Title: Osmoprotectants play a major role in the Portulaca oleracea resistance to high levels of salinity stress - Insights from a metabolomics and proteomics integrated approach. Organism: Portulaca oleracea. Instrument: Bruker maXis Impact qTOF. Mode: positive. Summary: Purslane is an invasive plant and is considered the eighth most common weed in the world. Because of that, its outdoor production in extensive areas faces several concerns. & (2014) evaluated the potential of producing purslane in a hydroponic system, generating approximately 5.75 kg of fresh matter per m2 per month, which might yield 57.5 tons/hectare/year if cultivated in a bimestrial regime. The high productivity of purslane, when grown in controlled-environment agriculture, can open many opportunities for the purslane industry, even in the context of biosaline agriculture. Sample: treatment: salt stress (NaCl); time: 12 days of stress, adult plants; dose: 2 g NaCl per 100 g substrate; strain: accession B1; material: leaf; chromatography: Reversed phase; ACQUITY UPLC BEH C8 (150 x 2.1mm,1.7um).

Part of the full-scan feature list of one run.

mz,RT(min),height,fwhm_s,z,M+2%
273.2,15.18,2.7e3,5,-,-
569.4,15.18,1.4e3,2,-,-
116.0,15.18,1.3e3,7,-,-
477.8,15.20,1.3e3,2,-,-
368.4,15.21,2.3e3,34,-,-
265.3,15.22,1.9e3,7,-,-
283.3,15.22,1.6e3,2,-,-
550.9,15.22,1.0e3,2,-,-
162.0,15.23,1.2e3,4,-,-
283.3,15.24,2.6e3,3,-,-
766.5,15.24,2.1e3,6,-,-
355.3,15.24,1.1e3,2,-,-
261.1,15.24,1.9e3,5,-,-
226.2,15.27,2.7e3,7,-,-
550.9,15.27,1.5e3,5,-,-
771.5,15.27,1.4e3,3,-,-
141.1,15.28,1.7e3,21,-,-
111.0,15.28,1.3e3,3,-,-
727.5,15.28,2.6e3,6,-,-
353.3,15.29,1.5e3,3,-,-
317.3,15.30,2.4e3,10,-,-
250.2,15.30,1.7e3,5,-,-
369.1,15.30,1.3e3,2,-,-
679.5,15.31,2.8e3,6,-,-
371.3,15.32,1.9e3,2,-,-
150.1,15.32,1.4e3,5,-,-
600.5,15.32,1.3e3,5,-,-
640.4,15.33,2.2e3,6,-,-
699.4,15.33,1.4e3,5,-,-
100.1,15.33,2.1e3,17,-,-
361.3,15.33,1.9e3,10,-,-
684.4,15.33,1.6e3,5,-,-
477.8,15.33,1.4e3,9,-,-
740.5,15.33,1.3e3,2,-,-
596.4,15.34,2.0e3,5,-,-
238.1,15.34,1.9e3,4,-,-
494.6,15.34,1.5e3,18,-,-
556.4,15.34,1.4e3,9,-,-
150.1,15.34,1.3e3,4,-,-
393.3,15.35,1.9e3,14,-,-
321.2,15.35,1.2e3,2,-,-
257.2,15.35,2.7e3,4,-,-
368.4,15.35,2.6e3,32,-,-
655.4,15.35,2.5e3,6,-,-
205.1,15.36,3.1e3,5,-,-
219.1,15.36,2.5e3,4,-,-
529.4,15.36,1.8e3,3,-,-
293.2,15.36,1.7e3,3,-,-
328.3,15.36,1.6e3,5,-,-
331.1,15.36,1.5e3,3,-,-
151.1,15.36,1.4e3,2,-,-
573.4,15.36,1.3e3,3,-,-
144.0,15.36,1.3e3,3,-,-
636.5,15.36,1.2e3,5,-,-
730.5,15.37,2.2e3,7,-,-
567.3,15.38,2.7e3,4,-,-
523.5,15.39,2.3e3,22,-,-
268.1,15.39,1.8e3,3,-,-
111.0,15.39,1.5e3,4,-,-
441.2,15.40,3.1e3,6,-,-
284.3,15.40,2.6e3,10,-,-
485.3,15.40,2.6e3,5,-,-
429.3,15.40,2.1e3,8,-,-
512.4,15.40,1.4e3,9,-,-
414.3,15.40,3.1e3,5,-,-
551.6,15.40,2.3e3,23,-,-
271.2,15.40,2.0e3,3,-,-
195.1,15.40,1.6e3,5,-,-
411.3,15.40,1.2e3,4,-,-
391.2,15.41,1.9e3,5,-,-
150.1,15.41,1.8e3,12,-,-
370.3,15.42,2.8e3,4,-,-
228.2,15.42,2.7e3,4,-,-
385.3,15.42,2.2e3,11,-,-
479.3,15.42,1.8e3,4,-,-
637.9,15.42,1.8e3,3,-,-
353.3,15.42,1.7e3,6,-,-
226.2,15.43,2.2e3,24,-,-
363.3,15.43,1.5e3,6,-,-
435.3,15.43,1.3e3,4,-,-
228.2,15.44,2.7e3,2,-,-
329.2,15.44,2.3e3,3,-,-
403.2,15.45,1.2e3,2,-,-
523.6,15.45,1.8e3,7,-,-
341.3,15.46,2.2e3,15,-,-
325.2,15.47,1.4e3,2,-,-
523.6,15.48,1.8e3,21,-,-
237.2,15.48,1.5e3,2,-,-
556.4,15.48,1.4e3,2,-,-
100.1,15.49,2.7e3,6,-,-
297.2,15.50,1.2e3,3,-,-
238.1,15.51,1.3e3,3,-,-
144.0,15.52,1.5e3,11,-,-
349.2,15.52,1.3e3,2,-,-
323.1,15.53,2.0e3,55,-,-
89.0,15.53,1.7e3,11,-,-
284.3,15.53,2.6e3,13,-,-
100.5,15.53,1.7e3,7,-,-
393.3,15.54,2.0e3,3,-,-
570.4,15.54,1.7e3,5,-,-
194.1,15.56,2.1e3,61,-,-
537.9,15.56,1.5e3,3,-,-
243.2,15.59,1.6e3,4,-,-
363.3,15.59,1.1e3,3,-,-
443.3,15.60,1.9e3,13,-,-
81.0,15.60,1.4e3,6,-,-
600.5,15.60,1.7e3,5,-,-
570.5,15.61,2.5e3,3,-,-
274.1,15.61,1.0e3,2,-,-
242.2,15.62,1.8e3,4,-,-
307.2,15.62,2.1e3,4,-,-
515.9,15.62,1.8e3,6,-,-
393.3,15.63,1.8e3,4,-,-
526.4,15.64,2.9e3,4,-,-
569.4,15.65,2.5e3,27,-,-
385.2,15.65,2.5e3,10,-,-
424.4,15.65,1.8e3,5,-,-
585.4,15.65,1.6e3,24,-,-
788.5,15.65,1.4e3,2,-,-
659.5,15.65,1.3e3,4,-,-
638.4,15.66,2.3e3,24,-,-
551.9,15.66,1.7e3,6,-,-
339.3,15.66,1.4e3,4,-,-
238.1,15.66,1.3e3,5,-,-
397.3,15.67,1.6e3,3,-,-
738.4,15.67,1.2e3,2,-,-
245.1,15.67,1.2e3,2,-,-
493.9,15.67,1.8e3,9,-,-
309.2,15.68,3.1e3,4,-,-
635.4,15.68,3.1e3,3,-,-
263.2,15.68,2.6e3,7,-,-
695.4,15.68,1.7e3,2,-,-
344.3,15.69,1.9e3,5,-,-
640.4,15.69,1.5e3,5,-,-
393.3,15.69,2.2e3,5,-,-
699.4,15.69,1.6e3,3,-,-
694.4,15.70,2.6e3,3,-,-
644.5,15.72,1.8e3,4,-,-
707.5,15.72,1.6e3,8,-,-
242.2,15.72,1.4e3,5,-,-
637.9,15.73,3.1e3,31,-,-
655.3,15.73,2.2e3,4,-,-
605.4,15.73,1.9e3,5,-,-
162.0,15.73,1.6e3,13,-,-
527.4,15.73,2.0e3,7,-,-
421.3,15.74,2.0e3,7,-,-
144.0,15.74,1.8e3,12,-,-
226.2,15.74,1.5e3,8,-,-
169.0,15.74,1.3e3,6,-,-
571.5,15.74,2.1e3,6,-,-
640.4,15.74,1.9e3,6,-,-
190.9,15.74,1.4e3,3,-,-
243.9,15.74,1.4e3,3,-,-
635.5,15.75,3.1e3,16,-,-
611.3,15.75,2.6e3,5,-,-
636.0,15.75,2.0e3,28,-,-
530.4,15.75,1.7e3,4,-,-
532.4,15.76,2.0e3,5,-,-
393.3,15.76,1.6e3,4,-,-
518.3,15.77,2.5e3,4,-,-
561.4,15.77,2.4e3,6,-,-
435.3,15.77,1.6e3,5,-,-
527.4,15.78,2.7e3,5,-,-
474.3,15.78,1.7e3,3,-,-
245.1,15.78,1.4e3,2,-,-
445.3,15.79,2.1e3,5,-,-
569.4,15.79,1.9e3,9,-,-
228.2,15.79,1.4e3,3,-,-
533.3,15.80,2.4e3,4,-,-
435.2,15.80,2.2e3,5,-,-
725.5,15.80,1.7e3,2,-,-
380.3,15.80,3.1e3,4,-,-
421.3,15.80,2.5e3,4,-,-
489.3,15.80,2.1e3,5,-,-
451.4,15.80,1.8e3,5,-,-
136.0,15.80,1.2e3,3,-,-
707.5,15.81,2.1e3,9,-,-
477.8,15.81,1.3e3,6,-,-
552.4,15.81,1.3e3,8,-,-
336.3,15.81,1.7e3,3,-,-
403.2,15.81,1.4e3,3,-,-
532.4,15.82,1.8e3,7,-,-
549.4,15.82,1.3e3,3,-,-
401.3,15.83,3.1e3,5,-,-
107.1,15.83,2.5e3,5,-,-
100.5,15.83,2.0e3,11,-,-
371.2,15.86,1.9e3,4,-,-
393.3,15.86,1.7e3,10,-,-
702.5,15.87,2.4e3,24,-,-
529.9,15.88,2.7e3,17,-,-
427.2,15.88,2.6e3,4,-,-
370.3,15.89,2.8e3,5,-,-
256.3,15.89,2.7e3,42,-,-
663.5,15.89,2.6e3,24,1,-
84.1,15.89,1.4e3,3,-,-
494.6,15.89,1.2e3,3,-,-
527.4,15.89,2.8e3,6,-,-
268.3,15.89,2.7e3,5,-,-
109.5,15.89,1.8e3,13,-,-
383.3,15.89,1.5e3,3,-,-
371.2,15.90,1.9e3,3,-,-
620.4,15.90,1.7e3,8,-,-
637.3,15.90,2.4e3,4,-,-
659.5,15.90,1.9e3,14,-,-
239.1,15.90,1.5e3,2,-,-
530.4,15.91,1.7e3,7,-,-
160.0,15.91,1.2e3,6,-,-
591.4,15.91,2.8e3,13,-,-
488.4,15.91,2.5e3,15,-,-
150.1,15.91,2.0e3,28,-,-
81.0,15.91,1.7e3,7,-,-
679.4,15.91,1.7e3,6,-,-
283.2,15.92,1.4e3,4,-,-
523.6,15.94,1.5e3,14,-,-
465.4,15.95,2.2e3,25,-,-
84.1,15.95,1.3e3,3,-,-
510.3,15.96,1.7e3,8,-,-
385.3,15.96,3.1e3,4,-,-
503.3,15.96,2.4e3,25,-,-
459.3,15.96,2.2e3,27,-,-
577.9,15.96,1.7e3,16,-,-
508.4,15.97,2.3e3,10,-,-
686.5,15.97,1.2e3,3,-,-
311.3,15.98,3.1e3,23,-,-
162.0,15.98,1.3e3,4,-,-
507.9,15.98,3.0e3,13,-,-
371.3,15.98,3.0e3,9,-,-
245.2,15.98,2.2e3,5,-,-
551.7,15.98,1.8e3,27,-,-
642.5,15.99,2.2e3,5,-,-
590.4,15.99,1.4e3,3,-,-
96.0,16.00,2.5e3,67,-,-
497.3,16.00,1.6e3,6,-,-
754.0,16.00,1.5e3,4,-,-
505.4,16.00,1.5e3,3,-,-
393.3,16.00,1.3e3,3,-,-
245.2,16.00,2.7e3,3,-,-
663.5,16.00,1.9e3,2,-,-
613.5,16.01,3.0e3,9,-,-
394.4,16.01,2.9e3,26,-,-
439.4,16.01,2.0e3,27,-,-
334.3,16.01,1.6e3,3,-,-
696.5,16.01,1.6e3,3,-,-
100.5,16.01,1.3e3,4,-,-
378.3,16.01,2.4e3,33,-,-
584.5,16.01,1.7e3,4,-,-
385.3,16.02,2.8e3,3,-,-
580.4,16.02,2.3e3,19,-,-
582.4,16.02,1.3e3,8,-,-
603.4,16.03,3.1e3,4,-,-
383.3,16.03,1.4e3,4,-,-
619.4,16.03,2.6e3,8,-,-
256.3,16.03,2.2e3,3,-,-
751.5,16.03,1.9e3,17,-,-
664.5,16.03,1.4e3,4,-,-
415.3,16.04,2.4e3,29,-,-
515.4,16.04,2.2e3,5,-,-
656.5,16.04,1.4e3,7,-,-
485.9,16.04,1.9e3,6,-,-
194.1,16.04,1.8e3,12,-,-
81.0,16.04,1.4e3,2,-,-
554.4,16.05,3.0e3,4,-,-
559.4,16.05,2.9e3,4,-,-
523.6,16.05,1.5e3,14,-,-
510.4,16.05,1.5e3,3,-,-
162.0,16.05,1.3e3,5,-,-
725.0,16.06,2.8e3,27,-,-
393.3,16.06,2.3e3,4,-,-
663.5,16.06,1.7e3,8,-,-
659.5,16.06,1.4e3,6,-,-
594.9,16.07,1.6e3,2,-,-
540.4,16.07,1.4e3,13,-,-
109.5,16.07,1.0e3,3,-,-
217.1,16.08,3.0e3,91,-,-
577.4,16.08,2.6e3,17,-,-
407.3,16.09,1.4e3,4,-,-
494.6,16.09,1.4e3,4,-,-
427.2,16.09,1.9e3,4,-,-
239.1,16.10,2.8e3,13,-,-
722.5,16.10,2.6e3,53,-,-
488.4,16.10,2.5e3,4,-,-
393.3,16.10,2.3e3,2,-,-
477.8,16.10,1.5e3,4,-,-
385.2,16.10,2.3e3,19,-,-
612.5,16.11,1.7e3,4,-,-
754.0,16.11,1.3e3,3,-,-
501.4,16.12,1.5e3,3,-,-
488.4,16.13,2.2e3,4,-,-
754.5,16.13,1.6e3,2,-,-
582.4,16.13,1.3e3,3,-,-
568.5,16.13,1.7e3,6,-,-
546.4,16.13,1.3e3,2,-,-
106.0,16.14,2.1e3,26,-,-
401.2,16.14,1.4e3,4,-,-
283.2,16.14,1.3e3,4,-,-
371.3,16.15,1.9e3,15,-,-
393.3,16.16,2.4e3,3,-,-
545.4,16.16,1.8e3,8,-,-
98.5,16.16,2.1e3,29,-,-
383.3,16.18,1.4e3,6,-,-
256.3,16.18,2.7e3,19,-,-
469.3,16.18,2.2e3,12,-,-
696.5,16.19,3.0e3,32,-,-
694.0,16.19,2.1e3,32,-,-
501.4,16.19,1.5e3,3,-,-
485.4,16.19,1.4e3,4,-,-
325.3,16.19,1.4e3,3,-,-
494.6,16.20,1.8e3,4,-,-
429.3,16.20,1.5e3,8,-,-
613.5,16.20,1.4e3,4,-,-
393.3,16.20,1.6e3,4,-,-
289.1,16.20,1.3e3,4,-,-
441.4,16.21,1.7e3,8,-,-
147.0,16.21,1.7e3,9,-,-
250.2,16.21,2.4e3,79,-,-
162.0,16.21,1.5e3,2,-,-
496.4,16.21,1.5e3,3,-,-
327.2,16.21,1.3e3,4,-,-
91.0,16.21,1.2e3,7,-,-
501.4,16.22,2.1e3,4,-,-
160.0,16.22,1.7e3,7,-,-
457.3,16.22,1.6e3,9,-,-
488.4,16.23,1.5e3,5,-,-
615.5,16.23,1.3e3,4,-,-
523.6,16.23,1.2e3,4,-,-
144.0,16.23,1.8e3,58,-,-
723.0,16.24,1.8e3,32,-,-
81.0,16.24,1.2e3,1,-,-
725.5,16.25,2.3e3,54,-,-
441.3,16.25,1.9e3,4,-,-
591.4,16.25,1.6e3,7,-,-
393.3,16.25,1.9e3,3,-,-
383.3,16.25,1.3e3,3,-,-
408.3,16.26,1.4e3,3,-,-
284.3,16.27,3.1e3,43,-,-
547.4,16.27,1.7e3,3,-,-
109.5,16.27,1.3e3,2,-,-
465.4,16.29,1.3e3,2,-,-
162.0,16.29,1.8e3,23,-,-
393.3,16.29,1.7e3,2,-,-
441.4,16.29,1.4e3,2,-,-
297.2,16.30,1.3e3,3,-,-
393.3,16.31,1.9e3,1,-,-
488.4,16.31,1.6e3,4,-,-
693.5,16.34,2.4e3,49,-,-
385.3,16.35,2.1e3,6,-,-
91.0,16.35,2.0e3,12,-,-
401.2,16.35,1.1e3,3,-,-
325.3,16.35,1.1e3,3,-,-
393.3,16.35,2.6e3,4,-,-
247.2,16.36,2.9e3,6,-,-
100.1,16.36,1.7e3,2,-,-
751.5,16.36,1.7e3,40,-,-
194.1,16.38,2.8e3,9,-,-
245.1,16.38,1.8e3,11,-,-
167.0,16.38,1.3e3,2,-,-
457.3,16.38,1.8e3,12,-,-
375.3,16.39,2.9e3,20,-,-
304.3,16.39,1.6e3,5,-,-
339.3,16.39,1.9e3,18,-,-
696.0,16.42,2.9e3,47,-,-
694.0,16.42,2.1e3,32,-,-
297.2,16.43,1.3e3,6,-,-
353.3,16.44,2.4e3,15,-,-
494.6,16.44,1.4e3,8,-,-
81.0,16.44,1.3e3,2,-,-
698.4,16.45,1.8e3,3,-,-
684.6,16.45,1.8e3,5,-,-
301.1,16.45,1.6e3,3,-,-
349.2,16.45,2.2e3,80,-,-
167.0,16.45,1.6e3,3,-,-
429.2,16.46,2.9e3,9,-,-
256.3,16.46,2.2e3,4,-,-
279.2,16.46,1.8e3,8,-,-
391.3,16.46,1.4e3,7,-,-
667.0,16.46,1.3e3,2,-,-
98.0,16.47,1.3e3,3,-,-
371.2,16.49,3.1e3,17,-,-
664.5,16.49,1.3e3,2,-,-
147.1,16.50,1.6e3,4,-,-
385.3,16.50,1.3e3,5,-,-
150.1,16.52,1.8e3,2,-,-
283.3,16.52,1.7e3,2,-,-
612.2,16.52,1.5e3,2,-,-
372.3,16.54,1.6e3,6,-,-
684.6,16.55,1.6e3,9,-,-
129.1,16.56,2.1e3,6,-,-
241.2,16.56,1.9e3,10,-,-
372.3,16.56,1.9e3,3,-,-
698.5,16.56,1.4e3,4,-,-
457.3,16.57,2.9e3,6,-,-
98.0,16.57,1.3e3,4,-,-
259.2,16.57,3.1e3,10,-,-
752.0,16.57,1.4e3,5,-,-
383.3,16.57,1.4e3,5,-,-
501.4,16.60,1.8e3,15,-,-
496.4,16.60,1.7e3,6,-,-
612.2,16.60,1.4e3,8,-,-
150.1,16.60,1.4e3,4,-,-
540.4,16.61,1.3e3,3,-,-
